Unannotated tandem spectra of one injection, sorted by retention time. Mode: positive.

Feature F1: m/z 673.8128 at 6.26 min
x <- c(149.0910, 191.0673, 192.0697, 235.1301, 245.1089, 257.1142, 319.2298, 337.2356, 338.2353, 341.2067, 357.1728, 359.2192, 360.2223, 361.2351)
h <- c(7, 50, 6, 4, 5, 4, 4, 27, 12, 11, 4, 100, 25, 5)

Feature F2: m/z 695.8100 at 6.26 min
x <- c(91.0550, 191.0668, 192.0718, 195.0278, 212.0440, 257.1073, 331.1898, 341.2080, 359.2184, 360.2224, 361.2356, 363.1860, 381.2047, 383.2246)
h <- c(6, 70, 12, 10, 7, 8, 7, 14, 100, 25, 14, 14, 29, 7)

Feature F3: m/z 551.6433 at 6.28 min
x <- c(85.8868, 124.0435, 135.0092, 135.0809, 188.1421, 215.0909, 260.1111, 308.1229, 309.2344, 349.1646, 365.1315, 399.2087, 402.2314, 465.2554)
h <- c(34, 36, 38, 38, 38, 40, 43, 37, 36, 37, 37, 37, 36, 100)

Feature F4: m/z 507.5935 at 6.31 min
x <- c(111.0483, 113.0553, 163.1057, 179.0450, 207.0734, 225.0813, 251.0093, 257.1104, 261.1263, 346.2465, 382.1829, 391.2948, 461.2643, 466.1632)
h <- c(79, 100, 88, 91, 93, 86, 91, 79, 84, 93, 89, 89, 86, 81)

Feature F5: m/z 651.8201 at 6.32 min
x <- c(235.1301, 236.1350, 337.2357, 338.2389, 339.2389, 341.2053)
h <- c(51, 8, 100, 19, 5, 5)

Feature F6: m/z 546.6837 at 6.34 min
x <- c(121.0660, 163.1107, 195.1253, 209.1196, 221.1320, 222.1449, 235.1340, 247.2101, 293.2316, 324.1963, 359.2142, 399.2569, 457.1480, 529.3728)
h <- c(54, 44, 43, 50, 41, 42, 38, 39, 38, 41, 41, 52, 41, 100)

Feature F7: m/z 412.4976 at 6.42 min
x <- c(164.1182, 177.1263, 185.0801, 198.0844, 211.0723, 217.0676, 268.1630, 269.1764, 284.1631, 301.1693, 337.2358, 338.2362, 394.2670, 397.3064)
h <- c(9, 30, 68, 23, 9, 11, 15, 14, 15, 12, 100, 21, 17, 12)

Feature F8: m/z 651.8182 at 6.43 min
x <- c(177.1246, 195.1011, 319.2231, 337.2341, 338.2363, 339.2371)
h <- c(10, 3, 6, 100, 19, 4)

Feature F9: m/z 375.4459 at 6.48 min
x <- c(136.0820, 161.1350, 167.0371, 181.1598, 211.1184, 227.1817, 267.1795, 275.1831, 315.1886, 319.0446, 353.1993, 357.2302, 373.1910, 373.2862)
h <- c(73, 65, 60, 100, 60, 55, 73, 57, 95, 56, 69, 62, 59, 59)

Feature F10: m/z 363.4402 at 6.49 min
x <- c(101.0007, 149.1313, 151.1131, 155.0878, 181.0927, 193.0857, 199.0815, 230.0800, 265.1442, 279.1741, 310.2152, 315.1989, 320.2145, 361.2386)
h <- c(20, 31, 20, 23, 29, 100, 21, 18, 20, 43, 23, 25, 20, 52)

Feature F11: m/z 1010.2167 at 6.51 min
x <- c(207.0190, 217.0830, 218.0982, 229.0823, 341.2043, 359.2203, 363.2560, 381.1999, 565.3069, 673.4603, 691.4474, 695.4409, 696.4496, 697.4451)
h <- c(11, 13, 12, 32, 90, 41, 28, 27, 12, 13, 16, 100, 53, 30)

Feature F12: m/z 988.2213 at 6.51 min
x <- c(217.0796, 218.0813, 229.0809, 337.2274, 341.2068, 342.2109, 355.2083, 359.2166, 360.2226, 362.2210, 673.4597, 674.4604, 675.4684, 677.4453)
h <- c(31, 8, 57, 6, 40, 13, 10, 100, 38, 6, 75, 36, 11, 6)

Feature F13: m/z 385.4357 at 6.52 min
x <- c(123.0860, 173.1000, 197.0710, 205.2051, 219.1659, 229.0082, 254.2821, 282.1369, 307.1902, 315.1966, 321.2357, 321.6649, 339.2985, 383.2185)
h <- c(52, 38, 36, 38, 46, 37, 44, 43, 100, 42, 42, 48, 39, 38)

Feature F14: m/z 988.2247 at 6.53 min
x <- c(217.0794, 229.0801, 231.0752, 341.2040, 342.2127, 343.2126, 357.2047, 359.2176, 360.2193, 371.2160, 375.2022, 673.4624, 674.4637, 675.4639)
h <- c(23, 29, 10, 45, 17, 12, 13, 100, 25, 12, 10, 36, 18, 11)

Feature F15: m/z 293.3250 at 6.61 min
x <- c(101.0569, 149.0174, 160.1329, 205.1344, 213.0453, 219.1710, 235.0577, 263.8764, 273.2155, 281.0993, 286.0610, 289.2294, 291.1526, 291.1906)
h <- c(27, 54, 100, 31, 27, 27, 31, 29, 62, 30, 28, 41, 29, 60)

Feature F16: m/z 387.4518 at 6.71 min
x <- c(149.0196, 166.9650, 224.1272, 225.0694, 235.1274, 257.1168, 273.1438, 302.2151, 342.1595, 349.1725, 369.4405, 371.2322, 385.1841, 385.2341)
h <- c(25, 36, 24, 25, 27, 25, 26, 26, 25, 28, 25, 26, 48, 100)

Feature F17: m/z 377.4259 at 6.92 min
x <- c(53.0204, 154.1312, 183.1250, 239.0944, 248.1641, 249.1529, 264.1214, 279.1607, 309.2030, 310.2034, 319.2325, 335.2357, 357.2222, 360.2857)
h <- c(6, 6, 8, 6, 7, 11, 6, 7, 100, 20, 6, 6, 6, 8)

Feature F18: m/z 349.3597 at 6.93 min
x <- c(115.0675, 155.1084, 171.1190, 214.8665, 235.1340, 238.1049, 246.1598, 254.8852, 265.1992, 309.2012, 310.2069, 311.2056, 347.1455, 347.2419)
h <- c(4, 5, 4, 4, 8, 4, 4, 4, 4, 100, 27, 5, 4, 4)

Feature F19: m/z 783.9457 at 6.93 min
x <- c(143.0691, 158.9627, 223.1453, 270.9713, 309.2044, 310.2045, 315.1472, 377.2253, 433.3033, 457.2414, 486.8160, 522.6207, 665.8286, 726.1899)
h <- c(6, 7, 6, 6, 100, 26, 6, 18, 7, 6, 6, 6, 6, 6)

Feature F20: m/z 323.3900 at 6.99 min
x <- c(111.0462, 121.0529, 127.0509, 137.0601, 138.0618, 147.1148, 179.1010, 203.1812, 249.1840, 256.1193, 277.1784, 278.1819, 321.2086, 321.2458)
h <- c(5, 5, 6, 14, 5, 5, 7, 5, 5, 5, 100, 17, 7, 15)

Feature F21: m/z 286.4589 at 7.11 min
x <- c(97.1003, 111.1166, 113.1316, 149.1314, 156.1013, 208.9818, 210.1136, 221.1381, 226.1274, 230.1269, 250.9496, 268.3064, 275.9361, 284.3341)
h <- c(21, 22, 22, 27, 23, 20, 21, 21, 22, 24, 21, 25, 26, 100)

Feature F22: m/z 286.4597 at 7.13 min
x <- c(111.1152, 122.1037, 138.0969, 196.8143, 203.9135, 220.8394, 220.9310, 226.0974, 228.1513, 232.1261, 243.9986, 268.2732, 284.2934, 284.3314)
h <- c(46, 40, 58, 44, 39, 41, 48, 37, 50, 42, 56, 42, 44, 100)

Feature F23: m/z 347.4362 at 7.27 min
x <- c(109.1010, 133.1022, 135.0558, 137.0957, 156.0466, 190.1701, 227.1758, 247.1663, 298.8630, 307.2058, 309.2072, 329.2441, 345.1457, 345.2385)
h <- c(38, 35, 35, 37, 31, 32, 51, 33, 34, 38, 33, 34, 31, 100)

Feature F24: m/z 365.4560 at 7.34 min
x <- c(149.0942, 158.9713, 206.0900, 221.1205, 222.1618, 224.1663, 260.8857, 263.1629, 264.1598, 286.3061, 289.2487, 317.2563, 347.2562, 363.3082)
h <- c(49, 34, 34, 27, 35, 27, 27, 100, 35, 30, 47, 27, 37, 33)

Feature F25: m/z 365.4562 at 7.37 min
x <- c(149.0950, 235.1921, 263.1625, 264.1610, 286.3069, 289.2468, 317.2456, 318.2510, 318.2852, 320.2724, 324.2912, 347.2552, 363.1583, 363.2810)
h <- c(9, 9, 100, 23, 12, 20, 15, 9, 11, 9, 9, 11, 9, 11)

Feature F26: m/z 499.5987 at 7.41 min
x <- c(107.0925, 107.9631, 144.0945, 204.0899, 226.9516, 255.1144, 381.2854, 415.3088, 425.3413, 439.2783, 457.3656, 459.3481, 460.3544, 497.3178)
h <- c(14, 10, 11, 12, 17, 11, 14, 11, 15, 32, 11, 100, 28, 15)

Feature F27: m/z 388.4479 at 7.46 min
x <- c(125.0584, 132.0918, 149.0221, 155.0688, 167.0241, 171.1370, 210.1076, 225.0545, 257.1085, 276.1211, 309.2558, 323.2513, 371.2375, 386.1485)
h <- c(37, 37, 67, 47, 37, 40, 37, 40, 100, 68, 43, 37, 69, 38)

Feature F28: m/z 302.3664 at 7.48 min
x <- c(97.1001, 109.1029, 122.0948, 175.1583, 179.1355, 190.0820, 216.1080, 237.2216, 238.1694, 242.1311, 249.1184, 274.2035, 282.1634, 297.0699)
h <- c(32, 38, 39, 38, 36, 65, 36, 100, 31, 31, 42, 52, 42, 33)

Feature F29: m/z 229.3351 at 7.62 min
x <- c(89.0575, 95.0845, 109.0956, 109.1195, 111.1131, 125.0984, 131.1081, 137.1380, 159.1362, 163.9453, 173.1520, 186.9568, 191.1725, 207.0819)
h <- c(37, 47, 43, 35, 35, 74, 100, 47, 89, 38, 47, 40, 36, 36)

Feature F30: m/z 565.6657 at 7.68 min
x <- c(133.0264, 149.0925, 179.0666, 191.0665, 207.0640, 225.0755, 226.9544, 273.1819, 274.1851, 357.2776, 375.2889, 376.2836, 463.2628, 464.2700)
h <- c(22, 32, 32, 28, 30, 21, 28, 97, 37, 30, 100, 26, 57, 23)

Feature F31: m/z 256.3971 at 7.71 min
x <- c(111.0399, 116.1070, 139.1133, 144.1492, 146.1049, 215.1436, 226.9446, 233.2791, 237.1909, 241.0488)
h <- c(89, 76, 80, 100, 98, 67, 72, 89, 72, 96)

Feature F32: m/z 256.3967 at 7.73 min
x <- c(93.0691, 157.0149, 181.0767, 185.0795, 197.9100, 198.9553, 200.2173, 204.1551, 207.1709, 239.1439)
h <- c(71, 85, 68, 68, 71, 75, 61, 100, 61, 64)

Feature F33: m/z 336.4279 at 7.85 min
x <- c(135.1018, 150.0936, 151.0934, 153.1103, 181.1246, 193.9304, 194.0828, 195.0857, 224.1284, 225.1366, 255.1298, 319.1329, 319.2609, 333.2932)
h <- c(7, 14, 6, 8, 7, 7, 7, 12, 100, 19, 12, 7, 7, 6)

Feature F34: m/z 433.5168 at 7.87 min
x <- c(158.9703, 162.8466, 166.0921, 179.0636, 189.0877, 204.9603, 226.9518, 251.0503, 259.2554, 279.2240, 347.2169, 411.2315, 415.2813, 431.3155)
h <- c(27, 19, 23, 18, 18, 25, 31, 22, 19, 18, 27, 18, 28, 100)

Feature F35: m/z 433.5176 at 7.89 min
x <- c(133.0861, 177.1149, 184.8955, 224.1511, 226.9516, 239.1254, 347.2226, 348.2213, 397.2520, 415.2606, 416.3064, 431.2242, 431.2863, 431.7670)
h <- c(49, 71, 51, 49, 50, 60, 73, 91, 58, 100, 50, 88, 57, 68)

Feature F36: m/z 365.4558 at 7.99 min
x <- c(93.0671, 179.0674, 180.0660, 181.0686, 226.9568, 286.3162, 305.1656, 330.2208, 331.2592, 331.3116, 337.1767, 348.2958, 350.2776, 363.2186)
h <- c(7, 100, 14, 7, 13, 8, 9, 11, 9, 8, 8, 8, 9, 8)

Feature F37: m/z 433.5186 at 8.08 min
x <- c(128.1547, 133.0844, 195.1131, 206.1674, 226.9530, 236.0257, 297.1394, 347.2193, 362.1737, 415.2820, 416.2876, 430.3761, 431.3424, 431.3796)
h <- c(9, 8, 8, 9, 14, 8, 7, 31, 7, 100, 24, 8, 9, 11)

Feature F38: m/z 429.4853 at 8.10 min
x <- c(233.1705, 241.0063, 279.0884, 296.1697, 310.2160, 311.2852, 333.7668, 347.2150, 363.3067, 371.2294, 372.2459, 411.2806, 415.2841, 427.2522)
h <- c(14, 15, 18, 15, 22, 13, 17, 14, 14, 14, 14, 14, 100, 18)

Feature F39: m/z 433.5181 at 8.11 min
x <- c(95.0857, 175.1085, 253.8798, 347.2176, 348.2269, 368.7108, 374.3014, 383.2458, 387.2361, 415.2816, 416.2819, 417.3263, 431.2798, 431.3141)
h <- c(8, 14, 8, 12, 8, 9, 9, 8, 9, 100, 11, 9, 11, 10)

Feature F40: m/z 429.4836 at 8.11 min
x <- c(158.9565, 169.9035, 207.1452, 217.1417, 226.9451, 227.1668, 273.1902, 299.7993, 315.1583, 325.2615, 394.3077, 415.2810, 427.2509, 427.3087)
h <- c(37, 34, 42, 39, 48, 37, 50, 52, 43, 39, 36, 100, 42, 52)

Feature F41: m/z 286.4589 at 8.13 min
x <- c(115.0762, 121.0880, 137.1260, 225.1263, 225.2249, 234.1402, 239.9107, 240.1542, 243.2303, 244.2376, 247.8925, 261.2414, 262.2464, 284.3306)
h <- c(15, 15, 17, 15, 16, 15, 15, 15, 100, 37, 16, 27, 36, 25)

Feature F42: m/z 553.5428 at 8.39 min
x <- c(199.0985, 200.1189, 283.8610, 335.0978, 377.3022, 419.1855, 420.1841, 420.8859, 471.2072, 484.3398, 506.1301, 550.3833, 551.3581, 551.6675)
h <- c(41, 36, 36, 36, 36, 100, 56, 37, 32, 34, 35, 39, 93, 40)

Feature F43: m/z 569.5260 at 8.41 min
x <- c(158.9593, 176.0311, 226.9523, 241.1078, 262.9107, 283.2580, 294.9487, 343.8622, 352.8966, 362.9395, 388.2668, 445.1981, 530.3499, 536.8204)
h <- c(39, 37, 100, 41, 37, 43, 82, 37, 37, 47, 36, 39, 47, 47)

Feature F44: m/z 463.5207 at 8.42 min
x <- c(179.0691, 258.1805, 260.1277, 264.2770, 279.1212, 359.1581, 372.1723, 402.3042, 404.1579, 421.3146, 427.3348, 444.3631, 446.3154, 460.8397)
h <- c(100, 71, 69, 93, 72, 72, 71, 69, 74, 67, 88, 74, 65, 67)

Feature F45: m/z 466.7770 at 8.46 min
x <- c(137.0584, 151.0838, 164.0548, 274.1344, 310.1347, 335.2097, 361.2736, 416.6880, 423.3217, 463.2864, 463.7567, 463.7867, 464.2944, 464.3238)
h <- c(54, 73, 77, 72, 51, 50, 70, 57, 51, 57, 67, 57, 100, 56)

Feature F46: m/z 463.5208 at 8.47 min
x <- c(151.0593, 158.9653, 164.8355, 213.0740, 229.1289, 235.1304, 242.2813, 275.2423, 350.1621, 357.1510, 397.2600, 423.2816, 423.9318, 460.3611)
h <- c(83, 75, 69, 92, 63, 69, 100, 68, 65, 63, 68, 82, 62, 72)

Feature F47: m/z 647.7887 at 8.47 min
x <- c(122.1015, 158.9653, 213.1292, 215.0883, 223.1011, 233.1091, 335.2179, 336.2200, 337.2257, 402.7709, 417.2812, 449.2578, 645.3113, 645.4904)
h <- c(7, 9, 10, 8, 18, 9, 100, 55, 28, 10, 11, 9, 15, 8)

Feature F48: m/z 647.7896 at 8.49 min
x <- c(200.1553, 245.1030, 253.1066, 303.1531, 309.0250, 335.2201, 336.2216, 363.2982, 385.1562, 399.2252, 441.8793, 451.1236, 503.2826, 593.8453)
h <- c(8, 6, 7, 7, 8, 100, 40, 8, 8, 7, 7, 8, 9, 7)

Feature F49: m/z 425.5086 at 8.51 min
x <- c(95.0836, 161.0540, 162.0909, 173.1026, 196.1225, 239.1775, 355.2320, 358.2043, 385.2536, 406.3441, 409.3212, 423.0103, 423.2313, 423.2679)
h <- c(74, 77, 76, 59, 64, 56, 100, 59, 73, 67, 70, 96, 99, 66)

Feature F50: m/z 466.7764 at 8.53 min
x <- c(139.0338, 159.1180, 270.3271, 320.2364, 325.8683, 358.9283, 366.1673, 411.7245, 419.2429, 431.3006, 432.3300, 442.1685, 449.7941, 465.2237)
h <- c(85, 65, 76, 90, 82, 87, 69, 100, 79, 84, 63, 79, 79, 65)

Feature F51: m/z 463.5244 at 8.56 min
x <- c(135.0096, 183.1118, 189.0907, 232.1929, 237.0718, 281.2926, 311.0746, 319.2544, 324.3579, 327.0544, 363.2758, 365.1704, 431.2632, 461.2896)
h <- c(75, 86, 93, 77, 73, 82, 87, 84, 100, 86, 73, 91, 79, 91)

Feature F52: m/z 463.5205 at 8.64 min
x <- c(145.0224, 180.0660, 214.2517, 223.0622, 231.1056, 239.1622, 241.1323, 242.2798, 363.9164, 367.2792, 399.2147, 423.3122, 431.6883, 461.3040)
h <- c(81, 87, 66, 64, 85, 64, 66, 100, 56, 58, 77, 60, 64, 60)

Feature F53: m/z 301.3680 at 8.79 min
x <- c(163.0450, 182.1359, 196.1786, 222.2291, 230.8761, 239.2364, 240.2446, 241.2377, 257.2437, 258.2495, 260.2530, 268.1431, 275.2592, 299.2209)
h <- c(27, 28, 27, 32, 28, 28, 96, 27, 72, 100, 27, 29, 27, 27)

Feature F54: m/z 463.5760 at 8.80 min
x <- c(119.0823, 151.0361, 163.1491, 165.0222, 222.1216, 223.0655, 295.2046, 312.3217, 346.1312, 363.3138, 396.2183, 399.1654, 420.0375, 445.3284)
h <- c(54, 71, 54, 64, 55, 54, 66, 68, 55, 55, 56, 54, 65, 100)

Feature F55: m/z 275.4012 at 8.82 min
x <- c(121.1011, 131.1127, 183.1763, 201.1835, 214.1994, 215.1555, 215.9383, 229.1139, 234.9780, 246.1133, 257.2476, 258.2549, 259.2491, 273.0880)
h <- c(7, 10, 7, 8, 9, 10, 9, 7, 7, 7, 100, 8, 8, 8)

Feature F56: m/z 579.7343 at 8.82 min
x <- c(221.0967, 230.0393, 243.1509, 282.8896, 287.1924, 289.1783, 296.8165, 301.2106, 302.2139, 315.2888, 489.7577, 509.3576, 532.1058, 577.3954)
h <- c(7, 5, 6, 5, 5, 5, 5, 100, 19, 5, 6, 7, 5, 5)

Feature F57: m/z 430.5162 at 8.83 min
x <- c(149.0255, 155.0887, 158.9599, 173.0531, 245.0688, 303.2342, 315.1970, 318.1745, 322.2508, 370.3245, 374.2515, 382.3153, 415.2564, 427.3428)
h <- c(65, 59, 68, 69, 57, 87, 92, 100, 60, 59, 67, 67, 63, 91)

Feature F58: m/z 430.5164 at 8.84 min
x <- c(107.0843, 134.9657, 139.0737, 161.1311, 172.1098, 226.9489, 243.0891, 244.1107, 303.3407, 347.2278, 357.7006, 375.8778, 411.2941, 428.2646)
h <- c(59, 61, 65, 60, 62, 96, 62, 68, 66, 83, 60, 59, 100, 85)

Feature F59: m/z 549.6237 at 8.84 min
x <- c(195.1351, 225.0735, 264.1284, 276.2272, 293.2697, 295.1922, 296.1960, 313.2065, 331.2099, 413.3480, 437.2198, 482.3456, 546.3717, 547.3608)
h <- c(41, 76, 41, 45, 39, 65, 41, 100, 56, 43, 56, 40, 50, 46)

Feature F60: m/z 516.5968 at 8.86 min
x <- c(109.1009, 123.1185, 202.1263, 239.2365, 240.2414, 248.1296, 257.2471, 258.2499, 275.2677, 344.1822, 404.2064, 436.1235, 513.3201, 513.3783)
h <- c(22, 10, 10, 100, 38, 12, 56, 25, 12, 13, 11, 9, 11, 10)

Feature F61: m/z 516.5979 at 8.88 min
x <- c(68.0193, 136.1264, 174.1256, 185.0556, 191.1512, 202.1254, 230.1124, 239.2435, 273.0953, 275.2596, 315.0106, 345.2329, 404.2089, 418.2420)
h <- c(43, 44, 65, 45, 44, 100, 42, 49, 42, 47, 49, 42, 45, 43)

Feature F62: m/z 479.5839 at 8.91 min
x <- c(109.0233, 136.0591, 151.0368, 164.0780, 178.0588, 179.0678, 180.0750, 240.2657, 357.2797, 375.2847, 376.2960, 377.2953, 441.2929, 445.3301)
h <- c(9, 8, 16, 10, 18, 100, 10, 7, 9, 21, 9, 9, 7, 9)

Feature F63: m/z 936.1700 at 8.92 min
x <- c(151.0370, 179.0668, 182.0742, 213.0717, 371.9390, 438.2039, 445.3276, 465.9027, 477.3259, 479.3346, 479.3953, 480.3369, 481.3318, 793.3702)
h <- c(22, 40, 8, 8, 9, 8, 15, 11, 10, 100, 10, 39, 12, 8)

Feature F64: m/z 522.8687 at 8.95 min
x <- c(74.0873, 135.0816, 139.0716, 166.0850, 184.8785, 233.1343, 243.0865, 268.3067, 313.1773, 320.2050, 445.3084, 463.3085, 485.7783, 507.4392)
h <- c(81, 77, 74, 74, 69, 71, 67, 100, 67, 71, 64, 71, 73, 76)

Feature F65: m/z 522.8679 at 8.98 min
x <- c(174.0811, 185.8876, 207.0656, 251.1332, 280.1200, 349.0809, 365.2360, 415.7722, 437.0762, 441.2621, 453.1812, 488.3381, 507.2735, 521.3304)
h <- c(75, 75, 80, 92, 76, 100, 78, 76, 80, 95, 80, 76, 85, 98)

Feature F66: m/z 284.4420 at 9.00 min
x <- c(95.0877, 97.0082, 144.1376, 149.1267, 150.1342, 181.1546, 205.2028, 222.9972, 223.0953, 233.0214, 247.2434, 252.1647, 255.1654, 266.3317)
h <- c(100, 65, 49, 54, 62, 53, 63, 59, 52, 54, 84, 62, 56, 54)

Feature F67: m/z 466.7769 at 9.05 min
x <- c(138.0619, 145.0969, 189.0004, 200.0345, 226.9480, 242.2839, 300.1921, 375.8584, 411.7123, 419.4587, 424.8380, 433.2984, 463.7914, 465.2469)
h <- c(42, 37, 42, 41, 40, 100, 38, 39, 38, 50, 50, 44, 53, 71)

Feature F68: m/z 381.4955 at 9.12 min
x <- c(127.1086, 128.1163, 161.1333, 193.1586, 201.1639, 205.1999, 215.1845, 217.1535, 239.2346, 245.2279, 253.2001, 258.2190, 338.2703, 365.3287)
h <- c(81, 69, 80, 57, 88, 57, 100, 52, 63, 53, 57, 52, 56, 76)

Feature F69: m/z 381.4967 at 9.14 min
x <- c(91.0513, 107.0862, 109.0988, 109.1154, 127.1115, 129.1337, 159.1159, 161.1423, 171.1217, 243.2098, 306.2753, 339.2219, 363.3072, 365.3197)
h <- c(30, 31, 80, 36, 84, 33, 32, 38, 46, 39, 33, 33, 34, 100)

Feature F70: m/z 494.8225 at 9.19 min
x <- c(129.9764, 191.1125, 219.8563, 220.9314, 226.9521, 288.9272, 304.1903, 327.2059, 361.7496, 365.3039, 451.2808, 455.1248, 459.3636, 491.5167)
h <- c(34, 26, 25, 25, 100, 45, 24, 25, 23, 23, 24, 45, 24, 26)

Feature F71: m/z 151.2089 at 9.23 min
x <- c(72.9425, 120.0817, 122.1038, 133.0907, 134.0952, 135.1037, 136.1046, 141.8275)
h <- c(7, 27, 8, 13, 34, 100, 12, 7)

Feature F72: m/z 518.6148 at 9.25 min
x <- c(112.9918, 135.0278, 205.0770, 214.0828, 243.9438, 251.0628, 276.0913, 339.1301, 381.3016, 381.3504, 451.2053, 499.3802, 509.6670, 515.2471)
h <- c(45, 38, 41, 33, 60, 41, 100, 44, 36, 36, 39, 36, 46, 36)

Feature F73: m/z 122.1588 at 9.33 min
x <- c(92.0508, 93.0519, 103.9595, 106.0679, 107.0717, 119.1257)
h <- c(26, 21, 17, 24, 100, 16)

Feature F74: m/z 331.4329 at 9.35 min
x <- c(157.0477, 219.2021, 243.9402, 268.2576, 285.8864, 289.1587, 291.8885, 316.1911, 329.0890, 329.2365)
h <- c(71, 100, 60, 78, 79, 69, 74, 83, 76, 67)

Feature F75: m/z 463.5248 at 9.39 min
x <- c(128.9464, 129.9855, 219.8416, 242.0854, 261.1945, 288.9319, 339.1017, 340.3595, 358.8344, 367.8943, 440.2133, 455.3304, 461.1864, 461.3242)
h <- c(59, 56, 59, 72, 72, 57, 60, 62, 57, 60, 60, 76, 66, 100)

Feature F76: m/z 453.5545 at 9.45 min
x <- c(141.1224, 201.1674, 203.9760, 275.8901, 312.3676, 331.2126, 377.3108, 412.3385, 414.2597, 415.2767, 450.8751, 451.1909, 451.2262, 451.2961)
h <- c(43, 48, 39, 59, 45, 52, 42, 45, 40, 56, 47, 47, 40, 100)

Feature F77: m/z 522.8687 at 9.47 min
x <- c(270.3156, 300.9877, 307.8205, 320.8762, 362.2004, 388.8637, 391.1819, 442.4328, 452.8210, 479.8764, 482.3769, 513.3809, 520.8230, 521.3111)
h <- c(100, 49, 49, 57, 73, 53, 56, 49, 52, 52, 58, 55, 57, 58)

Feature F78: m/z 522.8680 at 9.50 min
x <- c(163.0807, 183.1066, 207.0195, 209.0137, 232.1295, 236.1387, 270.3194, 271.3239, 334.6723, 399.1943, 482.3372, 486.6769, 520.5785, 520.8317)
h <- c(85, 69, 68, 71, 93, 95, 100, 68, 90, 81, 93, 68, 92, 73)

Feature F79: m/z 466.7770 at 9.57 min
x <- c(102.9113, 177.1204, 189.1262, 214.2610, 225.0637, 242.2832, 243.2879, 270.3204, 425.3671, 430.3795, 463.2810, 463.7753, 464.1770, 464.3115)
h <- c(70, 100, 56, 77, 63, 62, 79, 56, 58, 63, 71, 93, 59, 73)

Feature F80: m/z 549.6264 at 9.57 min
x <- c(161.0600, 191.1041, 207.0622, 215.0856, 267.2707, 382.3077, 387.2562, 466.4043, 480.1152, 481.2656, 489.3122, 529.3713, 546.3953, 547.3695)
h <- c(51, 48, 52, 55, 58, 44, 54, 44, 55, 100, 44, 51, 62, 45)

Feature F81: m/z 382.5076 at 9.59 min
x <- c(97.0630, 131.0834, 145.0992, 146.1075, 159.1561, 161.1274, 165.1218, 173.1404, 191.1479, 235.2007, 324.3434, 339.1597, 339.3026, 367.3328)
h <- c(80, 78, 75, 85, 81, 81, 83, 86, 80, 100, 81, 90, 86, 78)

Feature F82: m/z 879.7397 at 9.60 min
x <- c(172.1141, 174.1137, 226.9532, 268.0247, 286.0373, 288.0395, 441.3733, 471.1044, 472.1082, 473.1019, 474.0999, 475.1003, 522.5954, 523.5958)
h <- c(20, 7, 6, 7, 11, 5, 5, 100, 27, 53, 12, 13, 10, 5)

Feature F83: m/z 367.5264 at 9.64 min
x <- c(96.0894, 107.0864, 117.0696, 133.1024, 145.0995, 147.1130, 149.0173, 159.1191, 160.1225, 171.1167, 213.1660, 247.2352, 256.2151, 365.3215)
h <- c(33, 62, 37, 39, 100, 55, 40, 44, 38, 36, 36, 38, 52, 44)

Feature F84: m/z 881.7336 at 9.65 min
x <- c(125.0942, 172.1123, 230.1150, 279.0814, 294.9414, 396.1588, 441.3279, 467.5296, 471.1020, 472.1148, 473.1048, 474.1089, 475.1064, 522.5983)
h <- c(7, 15, 8, 8, 7, 8, 11, 15, 100, 21, 50, 17, 7, 15)

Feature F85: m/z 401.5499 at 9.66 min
x <- c(131.0857, 133.1019, 147.1163, 151.1121, 157.0991, 217.1982, 219.2103, 239.1757, 355.3341, 357.3162, 365.3203, 366.3243, 383.3300, 384.3343)
h <- c(20, 16, 14, 18, 23, 14, 17, 15, 18, 29, 66, 20, 100, 43)

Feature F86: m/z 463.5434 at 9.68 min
x <- c(104.0671, 149.0394, 159.9681, 190.9696, 192.9211, 219.0782, 226.9542, 301.8666, 414.3935, 423.3261, 440.3218, 441.3262, 447.4390, 460.7720)
h <- c(52, 57, 57, 53, 52, 53, 57, 49, 54, 100, 66, 86, 63, 53)

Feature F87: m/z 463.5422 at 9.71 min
x <- c(132.9851, 165.0937, 214.2198, 215.9178, 330.2425, 341.1888, 343.2019, 351.1756, 352.1829, 377.1938, 392.3347, 393.3323, 447.3371, 460.1948)
h <- c(68, 81, 84, 79, 74, 81, 95, 81, 75, 91, 81, 100, 81, 74)

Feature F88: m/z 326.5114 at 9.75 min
x <- c(109.0676, 129.9875, 135.1227, 172.1643, 202.0428, 212.1515, 256.1384, 256.2629, 257.2597, 258.1100, 286.3061, 296.1484, 317.2063, 324.2269)
h <- c(7, 9, 7, 6, 7, 7, 8, 100, 11, 6, 7, 8, 7, 12)

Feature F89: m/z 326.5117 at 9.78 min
x <- c(95.0817, 102.0937, 167.0551, 256.2629, 257.0787, 257.2649, 268.1788, 300.2196, 307.3139, 309.3225, 309.3645, 314.3041, 324.2399, 324.7485)
h <- c(12, 16, 11, 100, 13, 29, 11, 10, 11, 11, 10, 14, 11, 11)

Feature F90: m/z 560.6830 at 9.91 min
x <- c(133.0629, 150.1246, 151.0751, 179.0681, 195.1048, 197.0827, 198.0784, 215.0860, 239.1748, 257.1065, 329.2607, 390.2734, 448.2665, 451.2316)
h <- c(100, 82, 58, 72, 56, 60, 67, 59, 61, 95, 69, 58, 61, 84)

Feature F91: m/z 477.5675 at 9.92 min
x <- c(151.0717, 153.0516, 226.9449, 229.2405, 256.2628, 365.1970, 393.2141, 418.3047, 441.2693, 454.3878, 474.3131, 474.3629, 475.0976, 475.3045)
h <- c(67, 100, 61, 56, 60, 56, 87, 67, 57, 69, 60, 72, 67, 64)

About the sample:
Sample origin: Cyanobacteria
Instrument: maXis
Preparation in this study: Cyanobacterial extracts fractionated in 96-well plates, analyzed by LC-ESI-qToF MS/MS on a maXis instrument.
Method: LC-ESI-qToF MS/MS, maXis
Dataset: Cyanobacteria
